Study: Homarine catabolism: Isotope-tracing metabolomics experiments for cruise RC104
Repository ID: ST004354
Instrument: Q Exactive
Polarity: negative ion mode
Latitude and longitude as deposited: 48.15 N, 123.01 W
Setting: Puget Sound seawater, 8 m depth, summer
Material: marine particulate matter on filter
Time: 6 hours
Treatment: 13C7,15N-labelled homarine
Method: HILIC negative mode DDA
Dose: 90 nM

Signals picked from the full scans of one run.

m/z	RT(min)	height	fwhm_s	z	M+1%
91.0288	8.09	1.2e5	10	-	-
214.0798	8.14	1.2e5	14	-	-
74.9924	8.18	3.5e5	12	-	-
61.0005	8.20	1.2e5	10	-	-
145.0508	8.25	1.2e5	6	-	-
61.0006	8.27	1.3e5	10	-	-
214.0809	8.33	1.4e5	20	-	-
61.9953	8.38	1.6e6	5	-	-
61.0006	8.44	1.3e5	11	-	-
61.9870	8.47	2.1e6	52	-	-
61.0007	8.51	1.2e5	7	-	-
61.0005	8.58	1.2e5	9	-	-
214.0808	8.62	1.3e5	15	-	-
140.9644	8.69	1.4e5	58	-	-
132.9831	8.69	1.2e5	52	-	-
105.0445	8.69	1.2e5	24	-	-
132.0555	8.75	2.4e5	30	1	7
165.8934	8.87	1.2e5	11	-	-
150.0410	8.89	1.6e5	16	-	-
80.9155	8.91	6.3e6	6	-	-
214.0807	8.93	1.3e5	11	-	-
106.0397	8.98	1.8e6	30	1	5
107.0350	8.98	4.4e5	24	-	-
109.0394	8.98	4.2e5	10	1	6
83.0237	8.98	3.9e5	5	-	-
91.0288	8.98	2.5e5	30	-	-
145.0508	8.98	1.9e5	5	-	-
92.0240	8.98	1.5e5	6	-	-
82.0284	8.98	1.2e5	5	-	-
134.0347	8.98	1.2e5	10	-	-
214.0795	9.03	1.6e5	22	-	-
78.9175	9.07	1.2e7	48	-	-
62.9960	9.07	2.4e6	148	-	-
296.6858	9.07	6.4e5	48	1	3
301.6827	9.07	3.1e5	49	-	-
61.0004	9.07	2.4e5	24	-	-
220.7661	9.07	2.3e5	53	-	-
375.6043	9.07	1.9e5	40	-	-
377.6022	9.07	1.5e5	30	-	-
373.6062	9.07	1.4e5	40	-	-
80.9155	9.09	1.5e7	46	-	-
140.9181	9.09	3.5e6	48	1	1
303.6808	9.09	3.7e5	49	-	-
264.7362	9.09	1.7e5	14	1	11
214.0807	9.09	1.5e5	26	1	14
389.6680	9.09	1.2e5	40	-	-
61.9951	9.12	2.8e6	122	-	-
262.7382	9.12	1.7e5	17	-	-
61.9870	9.21	2.0e6	9	-	-
61.1149	9.21	1.7e5	25	-	-
61.9870	9.26	1.9e6	18	-	-
294.6879	9.26	6.1e5	48	-	-
305.6788	9.26	2.0e5	49	-	-
292.6900	9.26	2.0e5	48	-	-
61.0007	9.26	1.9e5	7	-	-
222.7641	9.28	5.2e5	56	-	-
184.8220	9.47	2.4e5	62	-	-
304.6800	9.47	1.6e5	53	-	-
182.8240	9.54	5.3e5	62	-	-
180.8260	9.54	2.6e5	62	-	-
214.0806	9.54	1.4e5	13	-	-
61.1149	9.54	1.2e5	9	-	-
224.7622	9.56	3.8e5	56	-	-
61.0004	9.58	1.8e5	22	-	-
132.9831	9.58	1.2e5	34	-	-
74.9925	9.66	6.6e5	115	-	-
90.9700	9.68	4.4e5	120	-	-
250.7384	9.68	3.4e5	11	-	-
252.7361	9.71	2.3e5	10	-	-
248.7404	9.71	1.4e5	10	-	-
107.0350	9.79	3.0e5	5	-	-
204.7907	9.79	2.3e5	15	-	-
178.8144	9.79	2.2e5	18	-	-
176.8164	9.79	1.6e5	18	-	-
206.7884	9.81	2.9e5	15	-	-
208.7858	9.81	1.5e5	14	-	-
209.9483	9.85	5.5e5	15	1	14
61.0006	9.88	1.6e5	8	-	-
197.8071	9.90	6.3e5	28	1	2
195.8100	9.90	4.6e5	28	-	-
184.9263	9.92	4.0e5	22	-	-
183.9299	9.92	1.3e5	20	-	-
61.1149	9.96	1.2e5	19	-	-
182.9291	9.98	9.9e5	25	-	-
172.8406	10.00	2.9e5	20	1	14
61.0004	10.00	1.6e5	5	-	-
134.8637	10.02	2.6e5	82	-	-
107.0350	10.04	2.4e5	16	-	-
174.8384	10.08	3.5e5	19	1	11
132.8666	10.12	4.5e5	29	-	-
131.8887	10.14	3.1e5	10	-	-
92.9586	10.30	3.1e5	58	-	-
144.8685	10.30	2.0e5	13	-	-
61.9870	10.41	3.4e6	22	-	-
70.9447	10.41	4.5e5	11	-	-
61.9953	10.45	1.5e6	5	-	-
94.9237	10.45	4.5e5	29	-	-
107.0350	10.57	1.6e5	21	-	-
132.0555	10.57	1.2e5	12	-	-
87.9713	10.62	1.9e5	27	-	-
248.0512	10.62	1.7e5	54	-	-
142.9717	10.64	1.3e5	27	-	-
140.9747	10.66	1.3e5	28	-	-
74.9388	10.68	2.1e5	45	-	-
131.8887	10.73	5.3e5	37	-	-
94.9237	10.73	5.1e5	14	-	-
70.9447	10.75	1.0e6	44	-	-
72.9418	10.75	8.8e5	48	-	-
89.9683	10.75	1.2e5	33	-	-
61.0005	10.75	1.2e5	7	-	-
61.9870	10.81	8.2e6	56	-	-
92.9267	10.93	7.1e5	76	-	-
117.0180	10.93	1.6e5	55	-	-
148.8627	10.98	1.2e5	32	-	-
94.9237	11.00	4.7e5	22	-	-
144.8685	11.00	4.2e5	58	-	-
132.8666	11.00	3.5e5	48	-	-
88.0027	11.00	1.9e5	59	-	-
98.9655	11.04	6.6e6	69	1	1
112.9218	11.05	7.0e5	64	-	-
126.9023	11.08	2.6e5	63	-	-
128.8993	11.10	1.9e5	63	-	-
96.9684	11.12	1.7e7	71	1	1
146.8656	11.12	4.8e5	47	-	-
133.8858	11.12	2.5e5	68	-	-
156.9108	11.12	2.3e5	87	-	-
157.9072	11.14	1.5e6	45	-	-
94.9237	11.18	3.9e5	13	-	-
130.8880	11.20	7.1e6	74	1	11
128.8909	11.20	6.2e6	74	1	13
134.8824	11.22	3.7e5	49	1	9
155.9100	11.24	2.0e6	88	-	-
110.9247	11.24	1.0e6	65	1	11
159.9044	11.24	3.2e5	43	-	-
158.9079	11.28	1.6e5	43	-	-
108.9362	11.30	1.8e5	35	-	-
224.8114	11.30	1.3e5	11	-	-
61.0005	11.32	1.5e5	22	-	-
92.9586	11.34	5.4e5	35	-	-
162.8411	11.34	1.7e5	29	-	-
164.8384	11.34	1.7e5	31	-	-
94.9556	11.34	1.4e5	46	-	-
182.9292	11.37	4.7e5	18	1	11
160.8410	11.38	1.6e6	18	-	-
162.8381	11.38	1.5e6	16	-	-
132.8666	11.38	4.9e5	14	-	-
164.8351	11.38	4.7e5	15	-	-
134.8637	11.38	2.5e5	16	-	-
170.8323	11.38	2.0e5	12	-	-
167.8357	11.38	1.3e5	94	-	-
136.8620	11.38	1.2e5	25	-	-
197.8072	11.40	5.5e5	9	-	-
195.8100	11.40	4.4e5	9	-	-
199.8042	11.40	3.0e5	9	-	-
134.8648	11.40	1.3e5	16	-	-
209.9483	11.40	1.2e5	5	-	-
168.8353	11.40	1.2e5	12	-	-
132.9831	11.51	5.2e5	183	-	-
115.0024	11.51	2.6e5	29	-	-
190.9741	11.51	1.4e5	59	-	-
124.0061	11.58	3.9e5	16	-	-
75.9933	11.58	2.2e5	40	1	7
76.9900	11.60	2.5e5	188	-	-
128.0313	11.63	1.9e5	17	-	-
74.9925	11.67	1.5e6	191	-	-
133.9839	11.67	1.3e5	182	-	-
134.9807	11.69	1.4e5	182	-	-
165.0183	11.81	3.3e5	33	1	9
145.0607	11.81	1.5e5	19	1	6
121.0282	11.81	1.5e5	33	1	11
94.9793	11.95	1.7e6	193	-	-
61.9870	11.97	2.2e6	10	-	-
341.1085	12.00	1.6e5	16	1	12
214.0808	12.00	1.2e5	11	-	-
145.0495	12.14	1.3e5	20	1	6
83.0237	12.21	2.9e5	6	-	-
107.0350	12.23	2.9e5	23	-	-
109.0394	12.23	2.7e5	10	-	-
91.0288	12.23	1.4e5	26	-	-
214.0808	12.29	1.2e5	13	-	-
102.0547	12.36	1.5e5	22	-	-
146.0447	12.38	1.2e6	20	1	6
106.0397	12.38	1.1e6	26	-	-
151.0615	12.38	1.9e5	19	-	-
152.0586	12.38	1.6e5	18	-	-
62.9960	12.57	1.5e6	154	-	-
61.0007	12.59	1.2e5	20	-	-
214.0809	12.65	1.3e5	15	-	-
117.0180	12.90	2.5e5	23	-	-
132.0290	12.92	1.2e5	25	-	-
214.0804	12.94	1.2e5	10	-	-
107.0350	13.11	2.8e5	9	-	-
109.0394	13.11	2.8e5	27	-	-
132.0555	13.11	1.6e5	9	1	10
61.0006	13.34	1.2e5	10	-	-
61.9870	13.39	1.5e6	30	-	-
140.9644	13.39	1.5e5	139	-	-
61.0007	13.49	1.2e5	14	-	-
121.0282	13.52	1.3e5	24	-	-
165.0183	13.54	6.9e5	21	1	9
90.9700	13.56	1.7e6	189	-	-
106.0397	13.58	1.2e6	14	-	-
107.0350	13.58	2.7e5	18	-	-
133.0130	13.58	2.6e5	27	-	-
132.0555	13.58	1.5e5	14	-	-
214.0806	13.66	1.2e5	22	-	-
62.9960	13.71	1.5e6	65	-	-
61.9870	13.75	1.3e6	40	-	-
103.0023	13.83	1.6e5	31	-	-
214.0808	14.05	1.3e5	15	-	-
140.9644	14.13	1.5e5	24	-	-
206.9517	14.26	1.4e5	120	-	-
148.9607	14.31	3.2e5	183	-	-
214.0807	14.35	1.3e5	13	-	-
83.0237	14.43	3.4e5	17	-	-
61.9870	14.50	2.4e6	10	-	-
106.0397	14.52	1.9e6	15	-	-
132.0554	14.52	2.6e5	8	-	-
79.9559	14.52	2.0e5	4	-	-
105.0444	14.52	1.4e5	5	-	-
118.9408	14.56	4.8e5	41	-	-
138.9364	14.56	3.2e5	15	-	-
136.0504	14.56	1.3e5	6	-	-
86.0234	14.56	1.2e5	4	-	-
158.0072	14.57	1.2e5	7	-	-
136.9388	14.59	1.8e6	36	-	-
96.9410	14.59	7.7e5	4	-	-
213.0741	14.59	3.1e5	213	-	-
213.0715	14.59	1.5e5	100	-	-
93.0332	14.59	1.4e5	9	-	-
96.7118	14.60	3.6e5	18	-	-
61.9981	14.60	1.7e5	30	-	-
96.8907	14.60	1.2e5	5	-	-
198.9267	14.62	1.5e5	22	-	-
96.9419	14.63	8.9e5	3	-	-
96.9758	14.63	7.4e5	5	-	-
96.9082	14.63	5.1e5	7	-	-
97.0088	14.63	4.9e5	6	-	-
61.0168	14.63	3.3e5	6	-	-
61.0004	14.65	6.2e5	10	-	-
96.9734	14.65	5.1e5	7	-	-
215.0735	14.65	2.4e5	26	-	-
214.0811	14.65	2.1e5	55	-	-
97.2056	14.66	1.2e6	17	-	-
96.7127	14.66	1.2e6	17	-	-
98.9653	14.66	5.5e5	6	-	-
81.0445	14.66	2.1e5	18	-	-
332.8374	14.66	2.0e5	14	-	-
61.0361	14.66	2.0e5	17	-	-
194.2257	14.66	1.8e5	19	-	-
294.8902	14.66	1.6e5	12	-	-
215.0092	14.66	1.2e5	22	-	-
96.9525	14.68	3.1e6	15	-	-
195.9260	14.68	1.8e6	16	-	-
106.0397	14.68	1.7e6	4	-	-
79.9560	14.68	1.4e6	8	-	-
292.8946	14.68	1.3e6	13	-	-
96.9761	14.68	1.2e6	4	-	-
96.9406	14.68	1.0e6	5	-	-
107.0350	14.68	5.0e5	6	-	-
96.8696	14.68	4.5e5	10	-	-
96.9477	14.68	4.4e5	15	-	-
91.0288	14.68	3.3e5	4	-	-
84.0078	14.68	2.3e5	18	-	-
138.9695	14.68	1.3e5	13	-	-
194.9266	14.70	1.0e8	18	1	0
62.9960	14.70	5.0e6	38	-	-
176.9160	14.70	1.2e6	17	-	-
232.8739	14.70	5.5e5	25	-	-
435.9195	14.70	4.2e5	12	-	-
412.8312	14.70	4.2e5	16	-	-
428.8087	14.70	1.7e5	17	-	-
96.9587	14.71	7.3e8	19	1	0
97.9581	14.71	5.4e6	19	-	-
216.9087	14.71	1.2e6	23	-	-
100.9587	14.71	3.2e5	13	-	-
198.9183	14.71	2.7e5	10	-	-
214.0789	14.71	1.8e5	44	-	-
81.9518	14.71	1.7e5	19	-	-
178.9118	14.71	1.3e5	18	-	-
314.8640	14.73	3.0e6	17	1	14
330.8415	14.73	1.1e6	18	-	-
61.0363	14.73	2.1e5	19	-	-
95.9507	14.73	1.3e5	18	-	-
61.9870	14.74	2.5e6	12	-	-
96.9410	14.74	1.2e6	8	-	-
96.9437	14.74	4.9e5	11	-	-
194.9094	14.74	3.4e5	12	-	-
255.2326	14.74	1.9e5	17	-	-
61.9951	14.75	6.9e6	35	-	-
96.9735	14.75	4.9e5	8	-	-
96.9711	14.75	2.9e5	12	-	-
216.8962	14.77	1.2e6	27	1	17
96.9761	14.77	1.1e6	4	-	-
61.0006	14.77	6.9e5	25	-	-
137.9396	14.77	3.1e5	15	-	-
174.9364	14.77	1.9e5	6	-	-
195.6313	14.77	1.8e5	15	-	-
100.9537	14.77	1.7e5	6	-	-
106.0397	14.79	1.9e6	4	-	-
97.9649	14.79	1.7e5	5	-	-
152.9165	14.80	7.8e5	37	-	-
61.1150	14.80	6.6e5	11	-	-
97.0481	14.80	2.9e5	12	-	-
96.9679	14.82	1.6e6	20	-	-
96.9763	14.82	9.9e5	13	-	-
61.0008	14.83	4.8e5	9	-	-
218.9044	14.83	1.6e5	6	-	-
91.0288	14.85	3.3e5	9	-	-
68.0129	14.85	1.6e5	8	-	-
88.0390	14.87	1.5e5	9	-	-
218.8938	14.87	1.4e5	12	-	-
103.9976	14.89	7.6e5	49	-	-
213.0742	14.89	2.3e5	538	-	-
132.0555	14.89	2.3e5	15	-	-
75.0074	14.89	1.5e5	35	-	-
98.9632	14.91	2.3e6	10	-	-
96.9767	14.91	4.4e5	10	-	-
138.9364	14.91	2.2e5	24	-	-
98.9654	14.92	6.1e5	14	-	-
137.9396	14.92	2.1e5	4	-	-
96.7127	14.93	5.5e5	6	-	-
61.0166	14.93	1.9e5	6	-	-
97.0088	14.95	2.4e5	5	-	-
105.0445	14.95	1.5e5	12	-	-
120.0554	14.95	1.2e5	14	-	-
137.9396	15.00	1.6e5	9	-	-
88.9867	15.02	2.4e5	19	-	-
65.0132	15.02	1.6e5	6	-	-
214.0808	15.44	1.2e5	12	-	-
98.9654	15.57	2.1e5	20	-	-
214.0805	15.61	1.3e5	13	-	-
61.9870	15.68	1.0e6	5	-	-
61.9870	15.79	1.1e6	15	-	-
214.0808	15.88	1.4e5	13	-	-
106.0397	15.90	1.8e6	31	1	4
107.0350	15.90	5.1e5	15	-	-
132.0555	15.90	2.7e5	31	-	-
145.0508	15.90	2.0e5	13	-	-
122.0347	15.90	1.4e5	21	-	-
61.9870	16.03	1.1e6	11	-	-
98.9655	16.12	1.6e5	36	-	-
94.9917	16.20	1.9e5	53	-	-
214.0807	16.20	1.3e5	9	-	-
214.0808	16.32	1.5e5	48	1	12
61.9870	16.39	1.1e6	15	-	-
61.9870	16.48	1.1e6	5	-	-
94.9917	16.58	2.3e5	20	-	-
91.0288	16.60	3.0e5	92	-	-
122.0346	16.60	1.3e5	5	-	-
109.0394	16.67	4.9e5	33	-	-
83.0237	16.67	4.4e5	25	1	3
136.0504	16.67	1.4e5	33	-	-
145.0508	16.69	1.8e5	38	-	-
92.0240	16.69	1.6e5	33	-	-
134.0347	16.69	1.4e5	22	-	-
61.0004	16.77	1.3e5	6	-	-
61.9870	16.79	9.7e5	14	-	-
61.9870	17.03	9.7e5	13	-	-
214.0808	17.03	1.3e5	12	-	-
122.0347	17.03	1.2e5	28	-	-
116.9272	17.11	1.6e5	42	-	-
61.9870	17.27	1.0e6	6	-	-
98.9655	17.31	1.4e5	53	-	-
160.8409	17.41	1.9e5	6	-	-
96.9684	17.48	3.7e5	86	-	-
74.9925	17.52	1.1e6	284	1	13
214.0808	17.61	1.2e5	17	-	-
61.9870	17.66	8.6e5	9	-	-
214.0806	17.72	1.3e5	25	-	-
61.9870	17.74	9.3e5	8	-	-
214.0805	18.08	1.2e5	19	-	-
61.9870	18.30	9.4e5	31	-	-
145.0508	18.35	1.5e5	25	-	-
136.0504	18.35	1.3e5	30	-	-
61.0004	18.39	1.2e5	16	-	-
61.9870	18.50	9.0e5	21	-	-
214.0804	18.52	1.2e5	11	-	-
214.0808	18.69	1.2e5	12	-	-
61.9870	18.76	8.2e5	8	-	-
214.0806	18.82	1.3e5	5	-	-
131.0351	18.88	1.2e5	17	-	-
214.0806	18.97	1.2e5	15	-	-
61.9870	19.12	9.6e5	23	-	-
214.0806	19.17	1.5e5	14	-	-
61.0005	19.17	1.4e5	48	-	-
107.0350	19.23	5.9e5	37	1	5
132.0555	19.23	3.4e5	47	-	-
136.0504	19.23	2.3e5	28	-	-
68.0128	19.23	1.6e5	37	-	-
121.0507	19.23	1.5e5	28	-	-
131.0351	19.23	1.4e5	31	-	-
61.9870	19.25	9.3e5	12	-	-
61.0007	19.25	1.2e5	14	-	-
148.0505	19.30	1.8e5	47	-	-
122.0347	19.30	1.7e5	47	-	-
163.0615	19.30	1.3e5	37	-	-
145.0508	19.32	2.2e5	28	-	-
61.0004	19.67	1.3e5	10	-	-
214.0805	19.70	1.2e5	15	-	-
